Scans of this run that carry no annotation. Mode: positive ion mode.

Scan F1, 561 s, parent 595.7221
{"mz": [117.0893, 123.0390, 163.0706, 165.0492, 179.0658, 181.0796, 184.8853, 191.0650, 193.0785, 195.0932, 197.0777, 200.9483, 209.0748, 221.1139, 226.9461, 235.1241, 237.0677, 237.1063, 252.8714, 267.1145, 279.1165, 279.1537, 293.1317, 295.1466, 311.2948, 312.3247, 320.8565, 346.7887, 365.1908, 447.2873, 489.2950, 580.6264, 592.1301, 592.3773, 593.2767, 595.7214], "rel_int": [17, 52, 12, 14, 17, 22, 40, 11, 16, 19, 17, 22, 14, 13, 19, 11, 11, 26, 39, 11, 17, 10, 17, 13, 11, 10, 25, 10, 10, 13, 11, 13, 10, 16, 15, 999]}

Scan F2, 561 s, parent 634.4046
{"mz": [123.0389, 137.0567, 158.9621, 181.0812, 184.8852, 195.0930, 197.0746, 209.0744, 211.0891, 226.8741, 226.9479, 237.1033, 255.1166, 294.8612, 295.1505, 389.2412, 610.0647, 610.3985, 610.7248, 612.3751, 613.8780, 631.3121, 631.3923, 631.4400, 631.5035, 631.6400, 631.8926, 632.1469, 632.3951, 632.4834, 632.5121, 634.4025], "rel_int": [51, 27, 23, 57, 19, 20, 42, 31, 19, 21, 56, 20, 18, 35, 20, 23, 66, 79, 30, 24, 22, 21, 67, 39, 32, 72, 76, 41, 19, 24, 22, 999]}

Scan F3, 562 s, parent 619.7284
{"mz": [123.0398, 125.9893, 181.0801, 197.0731, 287.9457, 289.9394, 329.1533, 331.9464, 333.9402, 351.9547, 393.9653, 395.9647, 413.9702, 415.9701, 455.9819, 475.9851, 477.9839, 478.9777, 539.9993, 540.9988, 558.0085, 595.3929, 595.7204, 596.0566, 600.3920, 602.3727, 602.6302, 603.1332, 617.3000, 617.4698, 617.5045, 619.7281], "rel_int": [39, 21, 26, 23, 30, 42, 21, 44, 20, 39, 101, 21, 87, 55, 66, 86, 203, 41, 528, 42, 145, 104, 114, 50, 26, 33, 43, 22, 20, 34, 26, 999]}

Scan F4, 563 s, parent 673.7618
{"mz": [123.0386, 137.0524, 179.0644, 181.0781, 200.9471, 221.1076, 253.0974, 313.1512, 329.1456, 660.9078, 661.1579, 661.4100, 661.6572, 670.4346, 670.7334, 671.0671, 671.3254, 671.3670, 671.4919, 671.7272, 671.9122, 672.0619, 672.1625, 673.7604], "rel_int": [13, 10, 8, 8, 37, 8, 12, 8, 7, 23, 40, 26, 17, 13, 11, 9, 8, 9, 13, 26, 117, 32, 152, 999]}

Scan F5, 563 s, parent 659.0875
{"mz": [133.0837, 175.1272, 181.0775, 193.0792, 197.0732, 223.0867, 252.8672, 255.1133, 638.8943, 639.1451, 639.3945, 639.6500, 656.0620, 656.4076, 656.7308, 657.0662, 657.3972, 657.4910, 659.0854], "rel_int": [8, 10, 15, 10, 8, 11, 9, 9, 14, 23, 34, 16, 20, 18, 11, 10, 14, 16, 999]}

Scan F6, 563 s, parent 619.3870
{"mz": [123.0384, 181.0803, 193.0784, 195.0929, 197.0731, 221.1044, 269.9304, 329.1465, 329.9472, 331.9452, 349.9566, 351.9475, 373.9551, 393.9603, 413.9655, 415.9601, 416.9460, 455.9746, 457.9699, 475.9793, 477.9771, 537.9985, 539.9921, 540.9996, 557.4360, 558.0002, 559.0008, 595.3813, 595.7128, 600.7234, 602.8791, 616.8774, 617.1266, 617.3862, 617.4744, 619.3866], "rel_int": [58, 53, 39, 31, 58, 35, 48, 38, 36, 94, 36, 48, 31, 141, 92, 112, 34, 135, 64, 180, 277, 30, 849, 65, 30, 269, 31, 63, 66, 34, 41, 33, 43, 131, 96, 999]}

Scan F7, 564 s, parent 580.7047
{"mz": [123.0366, 123.0785, 137.0529, 165.0451, 179.0595, 181.0758, 184.8841, 193.0753, 195.0921, 197.0725, 209.0720, 211.0870, 235.1237, 237.1013, 249.1015, 251.1142, 252.8692, 267.1116, 279.1102, 283.1130, 293.1610, 307.1428, 309.1444, 329.1472, 339.1344, 447.2739, 577.3654, 577.4214, 580.7042], "rel_int": [28, 17, 24, 16, 15, 32, 47, 15, 32, 27, 21, 20, 23, 28, 21, 20, 17, 15, 15, 12, 16, 21, 13, 13, 13, 15, 13, 13, 999]}

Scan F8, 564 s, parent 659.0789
{"mz": [123.0370, 137.0512, 181.0747, 184.8809, 195.0906, 209.0709, 223.0830, 252.8639, 255.1102, 271.1043, 320.8513, 329.1424, 638.8843, 639.1385, 639.3907, 639.6350, 656.0540, 656.3898, 656.8942, 657.1426, 657.3716, 657.4779, 659.0784], "rel_int": [18, 10, 8, 7, 8, 8, 7, 10, 8, 9, 10, 6, 38, 37, 30, 24, 14, 12, 11, 15, 12, 15, 999]}

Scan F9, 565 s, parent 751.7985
{"mz": [200.9437, 209.0684, 239.0782, 253.0905, 704.7545, 719.6803, 732.1060, 734.4374, 736.7888, 737.4623, 748.1141, 748.7736, 749.1132, 749.3488, 749.4532, 749.7676, 750.0950, 751.8002], "rel_int": [6, 5, 5, 5, 5, 8, 5, 6, 6, 6, 6, 11, 11, 7, 17, 15, 19, 999]}

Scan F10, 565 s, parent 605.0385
{"mz": [123.0378, 137.0516, 165.0816, 181.0777, 184.8827, 195.0907, 197.0716, 200.9442, 209.0687, 211.0859, 235.1226, 255.1066, 277.1634, 295.1435, 329.1450, 336.9157, 580.7009, 581.0308, 585.3793, 602.3634, 602.4655, 602.6138, 602.8629, 603.1169, 603.2806, 603.3631, 603.4337, 603.4712, 605.0380], "rel_int": [39, 22, 22, 25, 26, 23, 30, 104, 45, 29, 26, 29, 23, 22, 46, 30, 33, 52, 22, 151, 66, 108, 152, 100, 24, 48, 38, 51, 999]}

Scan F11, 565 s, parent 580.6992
{"mz": [117.0873, 121.0587, 123.0356, 137.0520, 164.0723, 179.0603, 181.0770, 184.8804, 195.0908, 197.0753, 209.0709, 235.1235, 237.1010, 242.8328, 249.0967, 249.1390, 252.8681, 255.1135, 263.1505, 267.1142, 271.1004, 279.1112, 295.1021, 295.1365, 323.1339, 337.1509, 577.3651, 580.6959], "rel_int": [28, 34, 104, 42, 45, 50, 34, 55, 38, 48, 33, 28, 58, 32, 27, 34, 50, 44, 29, 30, 34, 34, 33, 56, 30, 30, 44, 999]}

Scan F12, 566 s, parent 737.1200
{"mz": [117.0859, 123.0354, 137.0515, 158.9581, 181.0745, 197.0690, 200.9407, 209.0680, 211.0853, 659.0677, 682.7352, 683.0815, 688.4240, 690.4045, 715.7387, 719.4294, 719.6816, 719.9331, 720.1833, 734.0969, 734.4353, 734.7650, 735.0942, 735.4254, 737.1208], "rel_int": [6, 10, 8, 7, 8, 6, 5, 6, 7, 5, 6, 10, 8, 8, 5, 9, 10, 17, 8, 20, 20, 12, 22, 18, 999]}

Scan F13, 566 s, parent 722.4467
{"mz": [123.0362, 137.0514, 181.0748, 193.0719, 197.0683, 209.0684, 223.0799, 329.1446, 644.4001, 667.4180, 667.7555, 668.0773, 668.7399, 673.4207, 673.7450, 674.0798, 702.7614, 703.4389, 704.7488, 708.4234, 708.6693, 708.9233, 709.1791, 719.4286, 719.6818, 719.7573, 719.9300, 720.0909, 720.1828, 720.4273, 720.6765, 720.7418, 722.4454], "rel_int": [10, 10, 9, 9, 11, 9, 8, 10, 8, 8, 8, 11, 9, 11, 10, 9, 14, 9, 8, 12, 18, 12, 12, 86, 80, 46, 72, 34, 34, 46, 9, 12, 999]}

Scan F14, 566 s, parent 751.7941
{"mz": [123.0355, 137.0504, 195.0906, 197.0695, 211.0812, 237.0993, 692.7693, 697.4193, 698.0872, 707.4349, 707.7716, 708.1032, 708.4368, 708.6707, 719.4305, 719.6771, 731.1843, 731.4398, 748.1107, 748.4437, 748.7656, 749.1067, 749.4572, 749.5049, 749.7615, 750.0917, 751.7948], "rel_int": [10, 7, 8, 11, 7, 12, 7, 6, 7, 14, 21, 13, 8, 8, 11, 10, 10, 10, 7, 9, 11, 8, 10, 7, 20, 21, 999]}

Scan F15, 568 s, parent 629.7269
{"mz": [123.0367, 137.0506, 181.0764, 195.0870, 211.0853, 237.0987, 329.1445, 616.8724, 617.1201, 617.3762, 617.6181, 627.8779, 628.1274, 629.7263], "rel_int": [23, 12, 11, 11, 11, 19, 16, 22, 30, 14, 12, 259, 360, 999]}

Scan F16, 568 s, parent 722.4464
{"mz": [123.0375, 137.0492, 158.9566, 179.0600, 195.0900, 200.9433, 211.0847, 237.1005, 667.7567, 668.0826, 668.4109, 678.4261, 686.4129, 686.6626, 708.4232, 708.6769, 708.9256, 709.1804, 718.7692, 719.4298, 719.5206, 719.6813, 719.7601, 719.9314, 720.0922, 720.1810, 720.4232, 720.7498, 722.4469], "rel_int": [8, 5, 6, 6, 7, 6, 9, 6, 7, 12, 6, 6, 9, 7, 19, 25, 17, 8, 5, 56, 6, 49, 8, 40, 9, 29, 20, 10, 999]}

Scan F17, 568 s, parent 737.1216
{"mz": [123.0354, 153.0462, 181.0729, 193.0736, 197.0699, 221.1024, 223.0884, 226.9417, 237.0986, 251.1136, 269.1262, 369.1692, 682.1037, 683.4108, 692.7668, 693.0974, 693.4333, 716.4156, 719.4264, 719.6782, 719.9374, 720.1864, 722.1128, 722.4379, 733.4310, 733.7592, 734.0972, 734.4410, 735.0887, 735.4286, 737.1220], "rel_int": [10, 5, 6, 6, 5, 5, 5, 7, 7, 6, 5, 5, 6, 6, 11, 27, 7, 6, 15, 9, 12, 10, 5, 5, 7, 10, 9, 6, 20, 20, 999]}

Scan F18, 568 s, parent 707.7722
{"mz": [123.0367, 181.0748, 193.0749, 195.0919, 197.0698, 200.9425, 226.9414, 329.1434, 345.1378, 658.7444, 659.0787, 660.7255, 661.0654, 675.9077, 686.3891, 688.4205, 690.7410, 692.7645, 704.7480, 705.0885, 705.4185, 705.5201, 705.7418, 706.0798, 707.7722], "rel_int": [10, 9, 8, 6, 12, 9, 6, 7, 6, 6, 8, 8, 8, 7, 9, 6, 6, 8, 22, 21, 14, 6, 9, 7, 999]}

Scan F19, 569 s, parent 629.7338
{"mz": [123.0370, 137.0535, 181.0763, 195.0931, 197.0711, 209.0716, 255.1120, 271.1047, 329.1419, 505.3226, 616.8762, 617.1273, 617.3774, 617.6318, 627.3268, 627.4764, 627.8838, 628.1350, 629.7318], "rel_int": [15, 9, 11, 17, 17, 9, 11, 7, 14, 9, 24, 33, 19, 9, 8, 14, 161, 196, 999]}

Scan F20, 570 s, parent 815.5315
{"mz": [814.5228, 814.8409, 815.0256, 815.1757, 815.5314, 815.8438], "rel_int": [32, 172, 28, 213, 999, 69]}

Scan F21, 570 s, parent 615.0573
{"mz": [123.0377, 137.0563, 165.0471, 181.0775, 195.0921, 197.0717, 211.0874, 237.1006, 253.0928, 267.1122, 277.1322, 295.1442, 329.1456, 594.8726, 595.1169, 595.3710, 611.9165, 612.3927, 612.8704, 613.2640, 613.3215, 613.3619, 613.4695, 615.0568], "rel_int": [22, 9, 14, 22, 7, 18, 9, 9, 10, 9, 8, 9, 8, 8, 19, 14, 12, 16, 20, 10, 16, 17, 11, 999]}

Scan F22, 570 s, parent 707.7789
{"mz": [123.0383, 137.0532, 195.0934, 197.0701, 200.9461, 211.0861, 251.1155, 255.1123, 329.1426, 653.4037, 675.4099, 675.6605, 676.1706, 687.0551, 687.1735, 687.4200, 704.6794, 704.7596, 705.0865, 705.4365, 705.7462, 706.1053, 707.7792], "rel_int": [10, 10, 7, 8, 15, 5, 6, 8, 7, 6, 6, 9, 8, 7, 11, 11, 7, 10, 8, 7, 6, 7, 999]}

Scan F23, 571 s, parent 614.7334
{"mz": [123.0386, 181.0779, 193.0816, 195.0946, 197.0743, 209.0737, 223.0922, 237.1066, 255.1132, 295.1452, 313.1560, 329.1497, 389.2434, 594.8723, 595.1260, 595.3755, 611.4106, 611.9113, 612.4100, 612.8788, 613.1272, 614.7322], "rel_int": [22, 13, 10, 18, 10, 11, 9, 10, 11, 11, 9, 13, 10, 10, 22, 16, 18, 25, 22, 18, 26, 999]}

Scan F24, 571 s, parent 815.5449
{"mz": [123.0382, 756.4892, 756.8206, 770.8273, 771.1640, 771.5019, 771.8348, 815.5446], "rel_int": [7, 7, 8, 14, 17, 10, 7, 999]}

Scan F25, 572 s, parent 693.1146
{"mz": [123.0380, 158.9616, 175.1307, 195.0951, 197.0763, 211.0898, 226.9471, 237.1061, 255.1125, 664.6642, 675.4236, 675.6718, 675.9251, 676.1735, 676.4283, 676.6826, 690.0843, 690.4309, 691.0841, 691.4184, 693.1152], "rel_int": [7, 6, 5, 6, 9, 6, 13, 6, 5, 7, 36, 58, 41, 17, 8, 6, 8, 10, 9, 13, 999]}

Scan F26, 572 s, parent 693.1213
{"mz": [123.0381, 226.9503, 255.1169, 329.1551, 675.4284, 675.6806, 675.9281, 676.1797, 676.4312, 676.6931, 690.1036, 690.3719, 690.4391, 690.7647, 691.0843, 691.4148, 693.1206], "rel_int": [13, 7, 6, 6, 28, 45, 46, 19, 12, 7, 10, 5, 7, 7, 9, 10, 999]}

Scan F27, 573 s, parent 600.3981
{"mz": [90.9762, 123.0414, 137.0559, 138.0653, 179.0674, 181.0791, 191.0676, 195.0925, 197.0772, 200.9477, 209.0766, 223.0881, 226.9486, 237.1087, 265.1002, 277.1358, 293.1776, 295.1489, 311.1444, 325.1231, 389.2537, 583.8770, 584.1228, 584.3770, 597.3111, 600.3969], "rel_int": [8, 20, 12, 7, 9, 13, 7, 7, 21, 24, 18, 9, 15, 9, 9, 7, 7, 16, 7, 7, 8, 9, 13, 19, 11, 999]}

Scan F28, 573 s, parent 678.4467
{"mz": [200.9498, 255.1173, 329.1557, 336.9281, 642.4111, 642.9115, 664.4207, 664.6723, 664.9223, 665.1719, 675.4283, 675.5203, 675.6804, 675.7600, 675.9312, 676.1006, 676.1805, 676.4310, 676.6808, 678.4453], "rel_int": [28, 8, 7, 6, 6, 10, 46, 48, 35, 14, 165, 6, 184, 10, 166, 8, 84, 49, 15, 999]}

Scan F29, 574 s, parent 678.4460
{"mz": [123.0405, 195.0952, 200.9502, 255.1142, 336.9213, 642.6683, 664.4211, 664.6743, 664.9218, 665.1806, 665.4284, 675.4283, 675.5212, 675.6809, 675.9297, 676.1807, 676.4340, 676.6819, 678.4451], "rel_int": [7, 5, 26, 7, 9, 5, 50, 55, 30, 9, 10, 110, 9, 121, 109, 80, 45, 14, 999]}

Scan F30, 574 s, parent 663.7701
{"mz": [123.0401, 137.0553, 158.9614, 181.0844, 193.0810, 226.9491, 237.1059, 252.8732, 293.1351, 329.1531, 490.3046, 631.6553, 642.9032, 660.6669, 660.7437, 660.9163, 661.0782, 661.4172, 661.4796, 663.7695], "rel_int": [18, 7, 10, 7, 10, 13, 7, 9, 8, 6, 6, 8, 6, 10, 7, 10, 7, 14, 13, 999]}

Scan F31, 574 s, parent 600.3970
{"mz": [90.9770, 123.0406, 137.0556, 158.9608, 163.0699, 164.0783, 181.0803, 193.0801, 195.0986, 197.0787, 200.9511, 209.0760, 226.9493, 237.1106, 255.1179, 293.1706, 295.1508, 325.1618, 329.1538, 351.1691, 352.7943, 583.8710, 584.1213, 597.3095, 597.4515, 600.3959], "rel_int": [9, 36, 19, 18, 10, 10, 17, 10, 11, 13, 22, 13, 16, 14, 12, 10, 21, 11, 12, 9, 9, 11, 9, 18, 11, 999]}

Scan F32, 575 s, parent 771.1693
{"mz": [123.0397, 158.9597, 200.9497, 226.9447, 237.1089, 726.8118, 727.1271, 727.4800, 734.2138, 734.4620, 734.7226, 756.2266, 756.4850, 767.4940, 768.4821, 768.8138, 769.1388, 769.3747, 769.4617, 771.1691], "rel_int": [7, 5, 5, 9, 7, 7, 5, 7, 5, 6, 5, 9, 7, 9, 7, 7, 9, 6, 16, 999]}

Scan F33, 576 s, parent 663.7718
{"mz": [123.0408, 137.0572, 193.0806, 195.0987, 197.0775, 226.9477, 237.1073, 320.8615, 631.4041, 643.1603, 643.4088, 660.4119, 660.6677, 660.9201, 661.1644, 661.3477, 661.4407, 661.5320, 663.7711], "rel_int": [13, 6, 8, 5, 10, 10, 7, 8, 5, 7, 9, 8, 12, 15, 6, 6, 6, 8, 999]}

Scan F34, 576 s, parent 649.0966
{"mz": [123.0394, 137.0566, 181.0828, 193.0798, 197.0758, 197.1127, 211.0937, 237.1063, 255.1207, 295.1534, 329.1557, 587.4942, 628.7397, 629.7500, 631.4033, 631.6555, 631.9061, 632.1551, 645.5386, 646.0843, 646.4000, 646.7406, 647.3270, 647.4260, 647.5067, 649.0958], "rel_int": [19, 9, 7, 9, 6, 6, 8, 6, 10, 6, 12, 6, 7, 6, 29, 23, 32, 16, 8, 7, 15, 7, 11, 6, 7, 999]}

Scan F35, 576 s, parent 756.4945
{"mz": [123.0409, 197.0766, 723.2053, 723.7081, 741.4865, 752.8073, 753.1391, 753.4753, 753.8038, 754.1490, 754.4730, 754.7934, 756.4955], "rel_int": [7, 6, 8, 7, 7, 6, 6, 14, 9, 8, 6, 7, 999]}

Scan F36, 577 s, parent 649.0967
{"mz": [123.0416, 137.0552, 181.0829, 183.0593, 197.0753, 221.1131, 329.1503, 620.4015, 631.4021, 631.6534, 631.9059, 632.1591, 632.4016, 646.1567, 646.4113, 647.4232, 647.4738, 647.5438, 649.0955], "rel_int": [14, 6, 9, 6, 7, 6, 8, 5, 35, 43, 42, 20, 10, 7, 6, 7, 7, 6, 999]}

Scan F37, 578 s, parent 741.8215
{"mz": [123.0403, 137.0555, 195.0998, 197.0775, 200.9510, 211.0909, 237.1071, 251.1225, 336.9236, 701.4393, 712.4601, 722.9561, 723.2126, 723.4582, 723.7121, 723.9655, 726.8118, 738.1296, 738.4958, 738.7950, 739.0035, 739.1255, 739.4764, 739.7999, 740.1243, 741.8202], "rel_int": [11, 6, 5, 8, 13, 6, 6, 6, 7, 5, 5, 20, 29, 22, 19, 7, 5, 6, 7, 9, 7, 9, 7, 5, 7, 999]}

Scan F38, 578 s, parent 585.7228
{"mz": [123.0408, 137.0566, 181.0802, 184.8859, 193.0813, 195.0971, 197.0796, 209.0768, 211.0943, 221.1116, 223.0928, 235.1284, 237.1102, 242.8425, 267.1187, 295.1468, 297.1290, 517.4539, 527.4352, 529.4573, 572.8744, 582.3766, 582.9041, 583.2878, 583.3973, 583.4596, 583.8735, 584.1241, 585.7231], "rel_int": [65, 23, 39, 21, 16, 15, 22, 17, 25, 18, 15, 14, 21, 14, 26, 14, 14, 14, 21, 18, 13, 20, 16, 14, 21, 20, 94, 78, 999]}

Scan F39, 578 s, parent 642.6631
{"mz": [123.0400, 181.0805, 197.0800, 200.9485, 209.0759, 223.0917, 235.1251, 253.1026, 295.1480, 329.1580, 341.1545, 380.2415, 389.2459, 409.2628, 410.2536, 438.2841, 439.2694, 447.2935, 467.2969, 468.2964, 505.3257, 619.4086, 619.7450, 620.0847, 639.1536, 639.4172, 640.4388, 640.9413, 642.6620], "rel_int": [57, 51, 30, 40, 44, 37, 26, 39, 29, 40, 27, 26, 31, 26, 30, 33, 31, 34, 28, 27, 28, 63, 66, 35, 36, 42, 231, 172, 999]}

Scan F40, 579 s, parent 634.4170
{"mz": [123.0400, 209.0755, 226.9471, 329.1516, 620.3937, 620.6463, 620.8935, 621.1450, 631.3997, 631.5155, 631.6498, 631.9012, 632.1528, 632.4018, 632.6492, 632.9044, 634.4158], "rel_int": [16, 9, 15, 11, 24, 30, 15, 10, 233, 16, 312, 231, 147, 61, 16, 14, 999]}

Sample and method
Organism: Mus musculus
Acquired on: maXis
Preparation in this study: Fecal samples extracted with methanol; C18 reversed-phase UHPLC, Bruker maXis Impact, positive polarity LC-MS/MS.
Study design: Fecal metabolomics of mice to study how APE1 protects the digestive tract from DNA damage initiated by bacterial infection. Mouse groups (wild type, heterozygous, and other genotypes) were sampled at several weeks.
Material: feces
Extract: methanol
Method: C18 RP-UHPLC, positive mode, maXis Impact
Dataset: SEED Mouse Fecal
